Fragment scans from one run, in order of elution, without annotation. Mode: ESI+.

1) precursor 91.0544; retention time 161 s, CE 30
<mz_values>91.0544 65.0388</mz_values>
<intensity_values>100 15</intensity_values>

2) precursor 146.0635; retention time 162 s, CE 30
<mz_values>146.0618 61.0110 55.0546 82.0652 87.0266 101.0424 98.0602 121.9663 128.0710 65.0058 122.9699 118.0658 129.0550 75.0263 83.0491 129.0372 70.0654 81.0337 111.0441 110.0606 102.0553 86.0598</mz_values>
<intensity_values>100 54 49 40 40 39 27 26 22 20 16 16 10 8 7 7 7 6 5 5 5 5</intensity_values>

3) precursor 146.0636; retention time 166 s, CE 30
<mz_values>146.0612 82.0653 61.0109 55.0546 87.0264 98.0602 101.0423 128.0707 121.9661 122.9696 118.0652 65.0058 129.0366 83.0491 86.0600 70.0652 100.0755 75.0264 129.0546 56.0500 81.0334 111.0437</mz_values>
<intensity_values>100 42 39 36 35 31 30 19 16 14 13 12 7 7 6 5 4 4 4 4 3 3</intensity_values>

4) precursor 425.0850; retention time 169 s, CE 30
<mz_values>425.0858 216.4765</mz_values>
<intensity_values>100 14</intensity_values>

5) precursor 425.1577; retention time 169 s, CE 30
<mz_values>425.1569 184.0727 234.9241 150.9479 104.9089 146.8206 75.0770 56.0215</mz_values>
<intensity_values>100 1 1 1 1 1 1 1</intensity_values>

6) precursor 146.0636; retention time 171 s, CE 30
<mz_values>146.0616 101.0422 55.0546 87.0264 61.0110 82.0651 98.0600 121.9661 65.0057 122.9698 81.0338 128.0711 129.0368 128.0494 86.0606 118.0645 75.0262 70.0654</mz_values>
<intensity_values>100 49 45 41 37 35 31 23 19 16 15 8 6 6 5 5 5 4</intensity_values>

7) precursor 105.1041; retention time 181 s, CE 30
<mz_values>61.0844 60.0811 59.0688 58.0655</mz_values>
<intensity_values>100 74 8 6</intensity_values>

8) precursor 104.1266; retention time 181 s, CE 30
<mz_values>60.0811 58.0655</mz_values>
<intensity_values>100 9</intensity_values>

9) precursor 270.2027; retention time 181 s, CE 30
<mz_values>104.1071</mz_values>
<intensity_values>100</intensity_values>

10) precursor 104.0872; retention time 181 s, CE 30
<mz_values>60.0811 58.0655</mz_values>
<intensity_values>100 9</intensity_values>

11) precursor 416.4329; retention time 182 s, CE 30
<mz_values>207.8580 115.9698 143.1905 213.7933</mz_values>
<intensity_values>100 91 90 87</intensity_values>

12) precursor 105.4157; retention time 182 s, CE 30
<mz_values>61.0844 60.0811 58.0653 59.0689</mz_values>
<intensity_values>100 71 7 7</intensity_values>

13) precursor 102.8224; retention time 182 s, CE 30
<mz_values>61.7019</mz_values>
<intensity_values>100</intensity_values>

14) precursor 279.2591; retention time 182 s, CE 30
<mz_values>113.1636 104.1071</mz_values>
<intensity_values>100 96</intensity_values>

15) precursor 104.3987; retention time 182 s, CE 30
<mz_values>60.0811 58.0655</mz_values>
<intensity_values>100 9</intensity_values>

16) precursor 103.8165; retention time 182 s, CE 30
<mz_values>60.0811 58.0655</mz_values>
<intensity_values>100 8</intensity_values>

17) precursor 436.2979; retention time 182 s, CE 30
<mz_values>104.1072</mz_values>
<intensity_values>100</intensity_values>

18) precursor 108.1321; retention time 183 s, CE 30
<mz_values>108.1322 60.0811 61.0874 58.0655</mz_values>
<intensity_values>100 10 7 1</intensity_values>

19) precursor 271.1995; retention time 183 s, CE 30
<mz_values>104.1071 105.1105</mz_values>
<intensity_values>100 82</intensity_values>

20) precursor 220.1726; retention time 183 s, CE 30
<mz_values>220.1697 95.0491 141.0001 142.0031 66.0883 100.9527 50.0484</mz_values>
<intensity_values>100 65 63 51 42 42 41</intensity_values>

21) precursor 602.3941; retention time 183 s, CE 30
<mz_values>104.1071 270.2028</mz_values>
<intensity_values>100 7</intensity_values>

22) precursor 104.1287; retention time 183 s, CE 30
<mz_values>60.0811 58.0654</mz_values>
<intensity_values>100 9</intensity_values>

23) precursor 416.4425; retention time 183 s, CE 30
<mz_values>335.0729 317.2241 154.9114 258.7116 170.7877 77.9365</mz_values>
<intensity_values>100 95 86 85 82 77</intensity_values>

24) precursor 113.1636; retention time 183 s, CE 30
<mz_values>113.1636 69.1375 66.1156</mz_values>
<intensity_values>100 24 1</intensity_values>

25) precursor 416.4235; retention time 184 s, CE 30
<mz_values>217.1797 50.3190 355.4940 78.6833 106.3793 139.4142 71.8590 56.5060 116.9920 271.4926 132.2504 93.3292 55.2233 303.5072 78.1614 65.1907</mz_values>
<intensity_values>100 33 30 30 29 29 29 28 28 28 28 27 27 26 26 24</intensity_values>

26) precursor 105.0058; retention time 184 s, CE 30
<mz_values>61.0844 60.0811 59.0688 58.0655</mz_values>
<intensity_values>100 70 7 5</intensity_values>

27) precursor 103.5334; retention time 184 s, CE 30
<mz_values>60.0807 58.0652</mz_values>
<intensity_values>100 6</intensity_values>

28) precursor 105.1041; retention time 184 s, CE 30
<mz_values>61.0844 60.0811 59.0688 58.0655</mz_values>
<intensity_values>100 72 8 7</intensity_values>

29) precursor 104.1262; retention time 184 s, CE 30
<mz_values>60.0811 58.0654</mz_values>
<intensity_values>100 9</intensity_values>

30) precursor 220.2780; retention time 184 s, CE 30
<mz_values>142.0042 90.0556 182.9542 88.8615</mz_values>
<intensity_values>100 61 61 54</intensity_values>

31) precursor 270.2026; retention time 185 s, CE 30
<mz_values>104.1071</mz_values>
<intensity_values>100</intensity_values>

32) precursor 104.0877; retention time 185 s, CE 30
<mz_values>60.0811 58.0655</mz_values>
<intensity_values>100 9</intensity_values>

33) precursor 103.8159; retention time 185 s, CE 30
<mz_values>60.0811 58.0654</mz_values>
<intensity_values>100 9</intensity_values>

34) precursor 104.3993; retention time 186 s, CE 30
<mz_values>60.0811 58.0655</mz_values>
<intensity_values>100 9</intensity_values>

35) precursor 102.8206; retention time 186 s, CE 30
<mz_values>61.0110 55.0546</mz_values>
<intensity_values>100 5</intensity_values>

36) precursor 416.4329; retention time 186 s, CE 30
<mz_values>161.0960 241.2833 51.7728 52.5282 59.2450 75.5255 72.6203</mz_values>
<intensity_values>100 69 58 55 55 54 52</intensity_values>

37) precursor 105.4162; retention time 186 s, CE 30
<mz_values>61.0844 60.0811 59.0687 58.0655</mz_values>
<intensity_values>100 74 7 6</intensity_values>

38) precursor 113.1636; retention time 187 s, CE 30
<mz_values>113.1636 69.1375 66.1156</mz_values>
<intensity_values>100 25 1</intensity_values>

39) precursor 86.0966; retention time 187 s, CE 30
<mz_values>86.0965 69.0701</mz_values>
<intensity_values>100 7</intensity_values>

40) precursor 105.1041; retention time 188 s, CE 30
<mz_values>61.0844 60.0811 59.0688 58.0656</mz_values>
<intensity_values>100 72 8 6</intensity_values>

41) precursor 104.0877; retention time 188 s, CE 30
<mz_values>60.0811 58.0655</mz_values>
<intensity_values>100 7</intensity_values>

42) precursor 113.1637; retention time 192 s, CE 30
<mz_values>70.0654 96.0443 96.0813 70.0290 67.0544 54.0109</mz_values>
<intensity_values>100 68 59 55 51 42</intensity_values>

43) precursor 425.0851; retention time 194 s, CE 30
<mz_values>425.0854 184.0735 217.8247 367.1401 127.8774</mz_values>
<intensity_values>100 33 8 4 4</intensity_values>

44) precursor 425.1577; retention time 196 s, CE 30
<mz_values>425.1579 184.0738 263.0312 134.9294</mz_values>
<intensity_values>100 6 1 1</intensity_values>

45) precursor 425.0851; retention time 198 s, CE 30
<mz_values>425.0851 184.0737 263.0322 86.0960 276.7701 367.1356 291.9090 100.1285</mz_values>
<intensity_values>100 15 11 2 2 2 2 2</intensity_values>

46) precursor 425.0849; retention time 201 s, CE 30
<mz_values>425.0847 214.0526 184.0736 322.6863 143.9052</mz_values>
<intensity_values>100 31 24 5 4</intensity_values>

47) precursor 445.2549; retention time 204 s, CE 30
<mz_values>59.0607</mz_values>
<intensity_values>100</intensity_values>

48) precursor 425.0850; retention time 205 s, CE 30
<mz_values>425.0851 184.0738 214.0616 77.0402 69.0629</mz_values>
<intensity_values>100 47 41 7 6</intensity_values>

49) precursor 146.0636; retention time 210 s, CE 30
<mz_values>146.0619 55.0546 82.0652 61.0110 87.0264 98.0605 101.0421 65.0058 129.0371 121.9658 81.0336 56.0497 86.0599 70.0654 100.0756 75.0265 122.9698 58.9953</mz_values>
<intensity_values>100 53 48 45 40 39 32 19 14 7 6 6 5 5 5 5 4 4</intensity_values>

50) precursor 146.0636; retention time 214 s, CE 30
<mz_values>146.0618 55.0546 61.0110 82.0652 98.0606 101.0422 87.0266 129.0369 65.0056 75.0266 81.0336 121.9663 118.0651 70.0650 122.9702 72.0444 102.0260 114.1280 60.0445</mz_values>
<intensity_values>100 48 48 37 36 35 28 14 13 10 7 6 6 5 4 4 3 3 3</intensity_values>

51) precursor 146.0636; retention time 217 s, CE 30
<mz_values>146.0616 55.0546 82.0653 61.0111 87.0263 101.0422 98.0603 129.0369 65.0058 100.0756 81.0337 121.9665 75.0264 70.0042</mz_values>
<intensity_values>100 45 44 44 35 34 33 18 13 8 8 5 5 3</intensity_values>

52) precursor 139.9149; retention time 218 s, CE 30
<mz_values>112.0477 122.0433 94.0651 112.0763 122.0602 65.8920</mz_values>
<intensity_values>100 92 66 65 47 46</intensity_values>

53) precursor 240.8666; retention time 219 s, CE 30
<mz_values>139.9149</mz_values>
<intensity_values>100</intensity_values>

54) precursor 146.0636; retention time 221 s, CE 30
<mz_values>146.0619 101.0422 61.0110 82.0654 55.0546 87.0264 98.0602 65.0060 81.0338 121.9663 129.0371 75.0268 72.0444 70.0652 56.0497 50.0554 92.9141 98.0986</mz_values>
<intensity_values>100 45 40 37 33 28 23 15 7 7 6 5 4 4 4 3 3 3</intensity_values>

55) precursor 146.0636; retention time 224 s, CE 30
<mz_values>146.0620 55.0546 101.0423 61.0109 82.0652 87.0262 98.0604 65.0059 75.0264 121.9661 70.0652 129.0375 81.0336 118.0649 100.0759 86.0607 56.0502 60.0691 73.8911 65.0097</mz_values>
<intensity_values>100 47 46 43 42 29 23 18 7 6 6 6 6 5 5 4 4 4 3 3</intensity_values>

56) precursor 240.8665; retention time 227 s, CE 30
<mz_values>139.9148</mz_values>
<intensity_values>100</intensity_values>

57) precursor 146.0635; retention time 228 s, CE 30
<mz_values>146.0616 101.0420 55.0547 82.0654 61.0109 87.0265 98.0603 65.0059 81.0338 75.0267 129.0366 56.0499 118.0647 70.0655 122.9701 52.9018</mz_values>
<intensity_values>100 39 38 37 37 35 21 15 8 6 5 5 4 4 4 3</intensity_values>

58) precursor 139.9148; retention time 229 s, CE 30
<mz_values>125.0235 97.0283</mz_values>
<intensity_values>100 5</intensity_values>

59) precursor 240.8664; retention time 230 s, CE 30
<mz_values>139.9148</mz_values>
<intensity_values>100</intensity_values>

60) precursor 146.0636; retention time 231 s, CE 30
<mz_values>146.0619 55.0547 61.0111 98.0602 82.0653 101.0422 87.0265 65.0058 81.0337 75.0265 121.9666 70.0654 129.0368 100.0760 118.0650 86.0605</mz_values>
<intensity_values>100 46 41 37 36 33 31 19 8 8 8 6 5 5 4 4</intensity_values>

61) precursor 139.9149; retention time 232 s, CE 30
<mz_values>125.0235 81.0449 122.0710 97.0285</mz_values>
<intensity_values>100 26 12 10</intensity_values>

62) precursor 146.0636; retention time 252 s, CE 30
<mz_values>146.0612 55.0547 87.0265 61.0109 82.0652 101.0424 98.0603 65.0058 128.0494 81.0335 121.9662 129.0367 75.0265 70.0653 118.0652 122.9700 61.8960</mz_values>
<intensity_values>100 32 26 26 26 22 20 11 10 5 5 4 4 4 4 3 2</intensity_values>

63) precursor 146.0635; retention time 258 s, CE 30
<mz_values>146.0605 61.0109 55.0546 101.0421 82.0653 87.0264 98.0600 118.0651 121.9671 128.0495 65.0056 129.0370 100.0755 81.0335 86.0603 56.0496 58.9955 70.0651 75.0265 122.9698 120.8966 99.0942</mz_values>
<intensity_values>100 18 16 14 12 11 10 6 4 3 3 3 3 2 2 2 2 2 2 2 1 1</intensity_values>

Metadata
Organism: Arabidopsis thaliana
Acquired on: Thermo Q Exactive HF hybrid Orbitrap
Material: plant tissue
Method: HILIC amide, positive mode
Title: Arabidopsis Nit1 knockout metabolomics
Accession: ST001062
